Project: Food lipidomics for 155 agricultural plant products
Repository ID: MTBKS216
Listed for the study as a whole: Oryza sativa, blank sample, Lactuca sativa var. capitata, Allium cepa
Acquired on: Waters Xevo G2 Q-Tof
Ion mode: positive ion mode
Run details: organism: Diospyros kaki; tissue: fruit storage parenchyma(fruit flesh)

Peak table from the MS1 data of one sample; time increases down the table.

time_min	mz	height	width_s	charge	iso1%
10.87	156.143	4.4e2	1	-	-
10.87	1060.871	4.1e2	2	-	-
10.87	1032.839	4.8e2	3	-	-
10.87	125.108	3.9e2	1	-	-
10.87	171.156	3.6e2	1	-	-
10.87	989.803	2.5e2	3	-	-
10.88	151.127	3.9e2	6	-	-
10.88	427.373	6.4e2	2	-	-
10.88	1014.826	3.1e2	2	-	-
10.88	950.907	2.8e2	1	-	-
10.88	1032.866	2.8e2	3	-	-
10.89	279.165	2.8e2	2	-	-
10.90	1006.883	2.5e2	2	-	-
10.90	170.135	6.5e2	1	-	-
10.90	139.127	6.0e2	1	-	-
10.90	788.611	3.8e2	2	-	-
10.91	989.819	2.4e2	3	-	-
10.92	149.927	4.6e2	2	-	-
10.92	171.152	4.3e2	1	-	-
10.93	170.127	7.5e2	2	1	11
10.94	427.377	4.3e2	7	-	-
10.94	950.925	2.7e2	3	-	-
10.94	137.110	2.3e2	2	-	-
10.95	1033.849	6.6e2	3	-	-
10.95	207.160	3.0e2	5	-	-
10.95	199.170	3.4e2	4	-	-
10.95	1015.861	3.1e2	2	-	-
10.95	151.121	3.5e2	2	-	-
10.95	988.812	3.1e2	2	-	-
10.96	158.152	2.8e2	2	-	-
10.97	1014.831	3.9e2	3	-	-
10.97	183.150	7.1e2	2	-	-
10.97	142.122	3.0e2	2	-	-
10.98	128.109	6.8e2	5	-	-
10.98	1034.874	4.1e2	3	-	-
10.99	125.109	4.9e2	4	-	-
10.99	151.129	3.1e2	2	-	-
10.99	155.122	2.8e2	3	-	-
10.99	338.331	2.8e2	1	-	-
10.99	989.825	2.6e2	3	-	-
10.99	427.383	6.5e2	2	-	-
10.99	428.379	3.5e2	3	-	-
10.99	1061.875	2.5e2	1	-	-
11.00	139.124	6.0e2	5	-	-
11.00	167.038	4.6e2	3	-	-
11.00	219.182	4.5e2	1	-	-
11.00	156.137	2.7e2	1	-	-
11.01	988.832	3.1e2	2	-	-
11.01	137.109	2.6e2	3	-	-
11.01	209.084	3.3e2	5	-	-
11.01	450.357	4.0e2	2	-	-
11.02	1060.866	2.5e2	3	-	-
11.02	199.168	2.4e2	2	-	-
11.03	114.091	2.8e2	6	-	-
11.04	183.148	4.2e2	2	-	-
11.04	824.748	3.3e2	1	-	-
11.04	301.215	3.2e2	6	-	-
11.04	151.124	4.6e2	4	-	-
11.04	338.337	2.5e2	2	-	-
11.05	129.102	3.4e2	4	-	-
11.05	207.155	2.7e2	5	-	-
11.05	167.033	4.1e2	1	-	-
11.05	714.497	3.9e2	2	-	-
11.05	201.112	3.4e2	2	-	-
11.05	142.126	3.3e2	3	-	-
11.06	219.175	3.6e2	2	-	-
11.06	158.156	2.9e2	2	-	-
11.07	155.122	3.9e2	1	-	-
11.07	195.141	2.3e2	2	-	-
11.08	167.040	3.3e2	2	-	-
11.08	114.094	3.0e2	3	-	-
11.09	111.092	3.5e2	3	-	-
11.09	450.352	3.2e2	2	-	-
11.10	155.117	4.2e2	4	-	-
11.10	235.171	3.5e2	1	-	-
11.10	450.360	3.4e2	3	-	-
11.11	171.148	5.6e2	5	-	-
11.11	183.154	4.8e2	3	-	-
11.12	190.958	7.6e2	24	-	-
11.12	169.131	6.0e2	2	-	-
11.12	1033.834	4.0e2	1	-	-
11.12	151.099	2.4e2	2	-	-
11.12	301.220	3.3e2	3	-	-
11.13	147.936	6.1e2	2	-	-
11.13	149.027	7.1e2	3	-	-
11.13	427.377	5.0e2	3	1	30
11.14	170.134	7.5e2	2	-	-
11.14	190.963	4.9e2	4	-	-
11.14	219.175	2.3e2	1	-	-
11.15	142.124	4.7e2	3	-	-
11.15	167.033	2.6e2	2	-	-
11.16	301.212	6.1e2	2	-	-
11.16	114.092	2.7e2	2	-	-
11.17	989.833	3.0e2	3	-	-
11.17	128.109	4.8e2	3	-	-
11.18	761.607	2.4e2	1	-	-
11.18	156.142	3.0e2	2	-	-
11.19	149.023	7.7e2	6	-	-
11.19	198.163	3.5e2	3	-	-
11.19	199.164	3.3e2	2	-	-
11.19	413.268	2.8e2	2	-	-
11.19	111.086	2.5e2	2	-	-
11.20	129.105	4.0e2	2	-	-
11.20	219.176	2.9e2	4	-	-
11.21	149.928	7.4e2	3	-	-
11.21	1014.829	2.7e2	2	-	-
11.21	111.096	2.6e2	4	-	-
11.21	427.380	4.5e2	4	-	-
11.21	392.277	2.4e2	2	-	-
11.21	170.155	2.3e2	1	-	-
11.21	199.174	2.6e2	3	-	-
11.22	392.289	3.6e2	3	1	35
11.22	155.112	3.0e2	3	-	-
11.22	338.344	2.3e2	2	-	-
11.22	301.215	5.0e2	5	-	-
11.22	153.134	3.2e2	2	-	-
11.23	1015.829	2.3e2	1	-	-
11.23	279.161	2.8e2	3	-	-
11.23	118.089	2.4e2	2	-	-
11.24	157.134	4.5e2	2	-	-
11.25	149.935	6.0e2	2	-	-
11.25	171.148	3.3e2	2	-	-
11.25	190.960	6.4e2	3	-	-
11.25	114.094	3.4e2	3	-	-
11.25	198.162	2.9e2	2	-	-
11.26	338.348	4.7e2	2	-	-
11.26	165.137	2.9e2	2	-	-
11.27	188.958	6.9e2	5	-	-
11.27	171.155	3.2e2	1	-	-
11.27	137.106	2.3e2	3	-	-
11.27	392.281	6.3e2	3	-	-
11.27	151.124	4.9e2	4	-	-
11.27	183.151	4.7e2	3	-	-
11.27	1007.911	3.3e2	2	-	-
11.27	156.138	3.1e2	4	-	-
11.27	761.624	2.8e2	3	-	-
11.27	158.154	2.5e2	1	-	-
11.28	125.109	4.6e2	4	-	-
11.28	167.033	3.5e2	3	-	-
11.28	762.634	3.4e2	3	-	-
11.28	188.962	6.1e2	4	-	-
11.28	167.037	3.2e2	4	-	-
11.28	251.199	2.6e2	2	-	-
11.29	155.119	4.5e2	3	-	-
11.30	151.128	4.2e2	3	-	-
11.30	1008.874	2.7e2	2	-	-
11.30	183.156	2.4e2	2	-	-
11.30	1047.915	2.8e2	4	-	-
11.31	1048.901	3.4e2	4	-	-
11.32	151.123	5.3e2	3	-	-
11.32	279.157	3.0e2	3	-	-
11.32	111.093	5.4e2	3	-	-
11.32	1048.928	4.4e2	4	-	-
11.32	427.373	6.6e2	6	-	-
11.33	301.214	3.2e2	1	-	-
11.33	207.158	3.0e2	5	-	-
11.33	158.153	2.4e2	3	-	-
11.33	1061.905	2.4e2	2	-	-
11.34	139.125	3.8e2	6	-	-
11.34	129.109	2.5e2	2	-	-
11.34	156.110	4.5e2	2	-	-
11.34	761.605	3.5e2	2	-	-
11.35	125.102	2.3e2	4	-	-
11.35	129.098	3.2e2	3	-	-
11.35	199.173	2.9e2	3	-	-
11.35	279.161	2.6e2	3	-	-
11.35	149.026	6.2e2	2	-	-
11.35	190.959	6.1e2	4	-	-
11.35	427.380	4.9e2	2	-	-
11.35	139.115	3.7e2	2	-	-
11.35	155.121	2.6e2	3	-	-
11.36	279.157	3.9e2	2	-	-
11.36	1008.890	2.6e2	4	-	-
11.37	125.107	7.2e2	1	-	-
11.38	338.345	5.5e2	1	-	-
11.38	301.215	3.0e2	2	-	-
11.38	209.081	2.4e2	1	-	-
11.38	223.178	4.4e2	2	-	-
11.38	149.023	8.3e2	3	-	-
11.38	171.152	5.2e2	2	-	-
11.39	761.623	4.0e2	2	-	-
11.39	142.125	2.7e2	6	-	-
11.39	413.271	3.5e2	1	-	-
11.39	167.027	3.0e2	2	-	-
11.40	128.108	5.8e2	9	-	-
11.40	114.089	2.9e2	1	-	-
11.40	1007.899	2.6e2	2	-	-
11.42	149.027	6.6e2	2	-	-
11.42	151.125	6.2e2	4	-	-
11.42	190.961	5.7e2	3	-	-
11.42	301.223	3.8e2	2	-	-
11.42	207.159	3.7e2	2	-	-
11.42	158.155	2.9e2	2	-	-
11.43	279.161	4.2e2	3	-	-
11.43	155.118	4.1e2	3	-	-
11.43	199.164	3.4e2	3	-	-
11.43	989.826	3.0e2	3	-	-
11.43	156.136	2.7e2	2	-	-
11.44	147.929	6.3e2	2	-	-
11.44	129.103	5.7e2	3	-	-
